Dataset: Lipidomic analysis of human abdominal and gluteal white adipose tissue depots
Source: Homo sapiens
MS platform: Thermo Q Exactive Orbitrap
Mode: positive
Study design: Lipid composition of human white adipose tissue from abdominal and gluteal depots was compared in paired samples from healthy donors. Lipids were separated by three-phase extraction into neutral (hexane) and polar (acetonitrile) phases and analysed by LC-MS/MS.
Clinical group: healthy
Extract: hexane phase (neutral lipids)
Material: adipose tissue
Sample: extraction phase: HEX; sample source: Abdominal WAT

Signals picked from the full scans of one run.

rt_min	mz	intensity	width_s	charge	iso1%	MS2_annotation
3.34	714.4697	6.5e6	11	1	44
3.34	719.4248	2.8e6	11	1	43
3.34	735.3988	2.3e6	11	1	43
3.39	674.4636	7.9e6	13	1	42
3.43	679.4188	2.3e6	13	1	44
3.52	315.2534	2.6e6	11	-	-	Dibutyl sebacate, C18H34O4 [M+H]+
3.74	440.4107	1.9e6	19	1	29	C27H54NO3+
3.88	404.3016	6.7e6	11	1	23	C21H42NO6+
3.88	409.2569	3.4e6	11	1	22
3.88	432.3329	3.1e6	11	1	23
4.01	383.2047	4.2e6	517	1	20
4.14	406.2807	2.1e6	354	-	-	C20H40NO7+
5.12	637.4694	1.9e6	72	1	28
5.16	468.4419	2.4e6	13	1	29
5.16	615.4562	2.2e6	67	2	66
5.21	448.3217	2.3e6	11	1	35
5.25	571.4301	2.2e6	72	2	61
5.34	284.2952	2.6e6	16	1	20
5.34	549.4170	2.2e6	69	-	-
5.48	950.6363	3.3e6	11	1	61
5.48	593.4432	2.3e6	72	-	-
5.52	391.2849	3.4e7	21	1	27
5.52	413.2669	2.4e7	37	1	25
5.52	436.3429	1.4e7	43	1	29	C26H46NO4+
5.52	429.2409	4.1e6	56	1	29
5.65	527.4039	1.8e6	67	1	22
5.70	371.3161	5.0e7	11	1	24	Di(2-ethylhexyl) adipate, C22H42O4 [M+H]+
5.70	393.2980	3.6e7	11	1	24
5.70	416.3740	1.8e7	11	1	25	C24H50NO4+
5.70	388.3429	7.6e6	11	1	25	C22H42O4 [M+NH4]+
5.70	409.2721	4.0e6	11	1	24
5.74	550.3903	1.8e6	8	1	43
5.92	368.4257	4.5e6	64	1	28
6.01	934.6417	2.5e7	11	1	62
6.01	955.5705	9.0e6	11	1	62
6.01	939.5968	8.2e6	11	1	58
6.01	962.6725	4.3e6	11	1	63
6.28	441.2985	2.7e6	51	1	30
6.41	419.3164	3.2e6	51	1	28	C26H43O4+
6.45	503.3296	1.3e7	11	1	33
6.45	548.3876	4.7e6	8	1	35
6.45	520.3561	3.8e6	8	1	34
6.81	433.3321	2.7e6	29	1	30
6.81	455.3140	2.0e6	29	1	29
6.85	488.3957	7.3e6	37	1	31	C27H54NO6+
6.85	516.4270	3.0e6	37	1	33	C29H54O6 [M+NH4]+
6.90	493.3509	4.2e6	37	1	29
7.07	647.4234	2.0e6	11	1	48	C30H63O14+
7.25	447.3478	2.4e7	40	1	31
7.25	492.4056	1.1e7	40	1	33	C30H54NO4+
7.34	469.3298	2.4e7	37	1	31
7.34	485.3037	5.3e6	24	1	29
7.52	469.3654	3.3e6	11	1	34
7.52	429.3736	3.0e6	11	1	35	C29H49O2+
7.70	461.3636	2.6e6	35	1	30
7.74	483.3455	3.2e6	32	1	31
8.05	516.4272	1.1e7	24	1	33	C29H54O6 [M+NH4]+
8.05	521.3825	6.8e6	24	1	30	C29H54O6 [M+Na]+
8.05	544.4584	3.2e6	24	1	35	C31H58O6 [M+NH4]+
8.05	537.3565	2.1e6	21	1	31
8.14	429.3738	3.7e6	19	1	32	C29H49O2+
8.36	531.4092	1.9e6	21	1	33
8.45	950.8040	2.2e6	11	1	64
8.45	955.7591	1.8e6	11	1	61
8.63	1194.8214	5.0e6	11	1	78
8.90	429.3738	2.2e6	19	-	-	C29H49O2+
9.30	544.4584	9.6e6	21	1	34	C31H58O6 [M+NH4]+
9.30	549.4138	6.0e6	19	1	33	C31H58O6 [M+Na]+
9.30	572.4895	2.3e6	21	1	35
9.48	445.3685	1.9e6	16	1	30	C29H49O3+
9.52	430.3809	9.7e6	11	1	31
9.52	452.3633	4.9e6	16	1	34
9.52	429.3737	3.7e6	16	-	-
9.79	385.3472	2.4e6	13	1	29
10.36	490.4267	3.5e6	19	1	35	alpha-TOCHOPHERYL ACETATE, C31H52O3 [M+NH4]+
10.58	685.4353	7.4e7	19	1	44
10.58	701.4095	1.1e7	21	1	48
10.58	726.4620	4.6e6	19	1	50
10.58	572.4889	2.4e6	16	1	34	TG 30:0, C33H62O6 [M+NH4]+
10.63	663.4547	4.8e8	11	1	45	Tris(2,4-di-tert-butylphenyl)phosphate, C42H63O4P [M+H]+
10.63	680.4804	3.5e8	11	1	47
10.63	708.5115	5.6e7	19	1	49
10.63	723.5107	1.8e7	11	1	49
10.63	764.5738	3.8e6	13	1	52
10.63	753.4237	1.9e6	11	1	48
10.63	736.5426	1.9e6	16	1	41
10.67	610.1848	6.5e6	13	1	49
10.67	694.4958	6.5e6	21	1	50
10.80	582.5102	2.0e6	14	1	35
11.03	634.5418	2.1e6	21	1	40
11.12	537.3961	1.8e7	16	1	34
11.12	532.4409	8.9e6	16	1	32
11.12	560.4719	3.1e6	16	1	36
11.12	515.4141	3.1e6	16	-	-
11.12	553.3701	2.5e6	16	1	32
11.79	684.2043	8.8e6	13	1	66
11.79	537.5367	8.2e6	16	1	39
11.79	559.5185	5.5e6	16	1	35
12.01	679.4322	1.3e7	11	1	49
12.01	724.4899	5.9e6	11	1	48
12.01	717.3879	3.2e6	11	1	49
12.05	589.4816	4.7e6	16	1	41	C35H66O5 [M+Na]+
12.05	584.5263	3.5e6	16	1	39	DG 32:1, C35H66O5 [M+NH4]+
12.10	563.4660	2.5e6	13	1	35
12.23	636.5574	1.3e7	13	1	43	DG 36:3, C39H70O5 [M+NH4]+
12.23	641.5125	8.5e6	13	1	43
12.32	610.5419	1.7e7	13	1	40
12.32	615.4969	1.4e7	13	1	41
12.32	624.2373	8.5e6	13	1	58
12.32	383.2047	3.5e6	184	1	21
12.32	631.4704	2.4e6	13	1	42
12.94	548.5051	4.3e7	13	1	40
12.94	569.4341	1.4e7	16	1	38
12.94	475.4157	3.1e6	13	1	34
12.99	758.2230	7.4e6	13	1	71
12.99	576.5359	4.0e6	16	1	41
12.99	553.4600	3.6e6	16	1	41
13.12	413.2671	4.2e6	182	-	-
13.16	896.7142	1.8e6	11	1	64
13.34	587.5496	6.2e6	13	1	41
13.38	638.5728	1.6e7	13	1	45	DG 36:2, C39H72O5 [M+NH4]+
13.38	565.5678	1.5e7	16	1	40
13.38	643.5280	1.3e7	13	1	43	C39H72NaO5+
13.38	659.5019	2.1e6	11	1	38	C39H72KO5+
13.47	662.5725	2.4e6	11	1	45	C41H76NO5+
13.47	339.2896	1.9e6	19	1	21	C21H39O3+
13.52	617.5125	2.8e7	13	1	41
13.52	612.5574	2.2e7	13	1	41	DG 34:1, C37H70O5 [M+NH4]+
13.52	633.4861	4.2e6	13	1	38	C37H70KO5+
13.52	661.5200	1.9e6	13	1	37
13.52	577.5194	1.8e6	13	1	44	C37H69O4+
13.61	698.2561	1.4e7	11	1	67
13.65	591.4971	3.2e6	13	1	38
13.79	391.2848	6.2e6	278	1	26
13.79	628.5523	2.9e6	35	1	41	TG 34:0, C37H70O6 [M+NH4]+
13.83	680.5836	4.9e6	16	1	45	TG 38:2, C41H74O6 [M+NH4]+
13.97	654.5680	4.0e6	29	1	43	TG 36:1, C39H72O6 [M+NH4]+
13.97	659.5236	2.3e6	16	1	43
14.10	706.5990	3.3e6	24	1	50	TG 40:3, C43H76O6 [M+NH4]+
14.10	711.5545	1.8e6	21	1	49	C43H76NaO6+
14.14	832.2414	3.4e6	13	1	76
14.19	647.4598	1.6e8	13	1	46
14.23	680.5828	6.8e6	13	1	44	C41H78NO6+
14.23	685.5382	2.8e6	13	1	43
14.77	772.2753	1.0e7	13	1	76
14.81	656.5836	7.5e6	16	1	44	TG 36:0, C39H74O6 [M+NH4]+
14.81	661.5393	4.8e6	16	1	45	C39H74NaO6+
14.95	593.5993	4.6e6	16	1	42
14.95	645.5441	3.3e6	11	1	42
14.95	640.5889	3.1e6	11	1	44	DG 36:1, C39H74O5 [M+NH4]+
14.95	632.6354	2.5e6	13	1	48	C42H82NO2+
14.95	615.5811	2.2e6	16	1	41
15.21	734.6304	9.7e6	19	1	52	TG 42:3, C45H80O6 [M+NH4]+
15.21	739.5856	6.0e6	19	1	48
15.30	708.6149	1.6e7	32	1	49	TG 40:2, C43H78O6 [M+NH4]+
15.30	713.5701	9.4e6	35	1	48	C43H78O6 [M+Na]+
15.30	760.6460	3.1e6	24	1	49	TG 44:4, C47H82O6 [M+NH4]+
15.30	729.5448	2.0e6	32	1	42
15.35	606.6196	3.8e6	13	1	44	C40H80NO2+
15.39	682.5993	1.5e7	13	1	46	C41H76O6 [M+NH4]+
15.39	687.5545	8.7e6	13	1	45	C41H76O6 [M+Na]+
15.44	786.6619	3.2e6	19	1	54	TG 46:5, C49H84O6 [M+NH4]+
15.44	791.6173	1.9e6	19	1	53
15.75	812.6775	2.1e6	43	1	53	TG 48:6, C51H86O6 [M+NH4]+
15.79	846.2939	7.0e6	13	1	80
16.06	715.5853	2.0e7	16	1	49	C43H80O6 [M+Na]+
16.06	731.5593	3.9e6	16	1	45
16.10	711.6335	2.1e7	38	1	28
16.15	684.6146	3.4e7	16	1	46	TG 38:0, C41H78O6 [M+NH4]+
16.15	689.5697	1.4e7	13	1	45	C41H78NaO6+
16.15	705.5439	2.6e6	13	1	48
16.19	757.5749	6.1e6	24	1	52
16.19	862.7499	6.0e6	38	1	57
16.19	867.7050	4.5e6	22	1	57
16.24	736.6457	7.6e7	24	1	49
16.24	741.6008	2.7e7	24	1	53
16.24	764.6713	7.7e6	38	1	41
16.24	914.7811	6.0e6	35	1	64
16.24	919.7364	4.2e6	19	1	60
16.28	836.7342	3.4e6	22	1	57
16.28	841.6891	2.7e6	19	1	58
16.37	888.7657	1.1e7	30	1	60	C55H102NO7+
16.37	893.7209	7.7e6	30	1	64	C55H98NaO7+
16.42	710.6302	4.4e7	38	-	-	TG 40:1, C43H80O6 [M+NH4]+
16.51	788.6768	3.8e7	22	1	54	TG 46:4, C49H86O6 [M+NH4]+
16.51	793.6320	1.5e7	22	1	53	C49H86NaO6+
16.51	809.6067	3.5e6	19	1	52
16.60	762.6615	4.9e7	19	1	53	TG 44:3, C47H84O6 [M+NH4]+
16.60	767.6166	1.9e7	19	1	50	C47H84NaO6+
16.60	783.5912	3.9e6	19	1	50
16.60	838.6924	3.5e6	16	1	54	TG 50:7, C53H88O6 [M+NH4]+
16.60	634.6505	3.0e6	14	1	48	C42H84NO2+
16.64	814.6925	4.8e7	16	1	57	TG 48:5, C51H88O6 [M+NH4]+
16.64	819.6476	1.8e7	16	1	56	C51H88NaO6+
16.64	835.6221	4.3e6	16	1	55
16.64	843.7293	1.9e6	16	1	28
16.69	812.6773	6.6e6	16	1	56	TG 48:6, C51H86O6 [M+NH4]+
16.69	864.7084	4.9e6	16	1	61
16.69	869.6636	2.0e6	16	1	71
16.73	920.3120	5.4e6	13	1	84
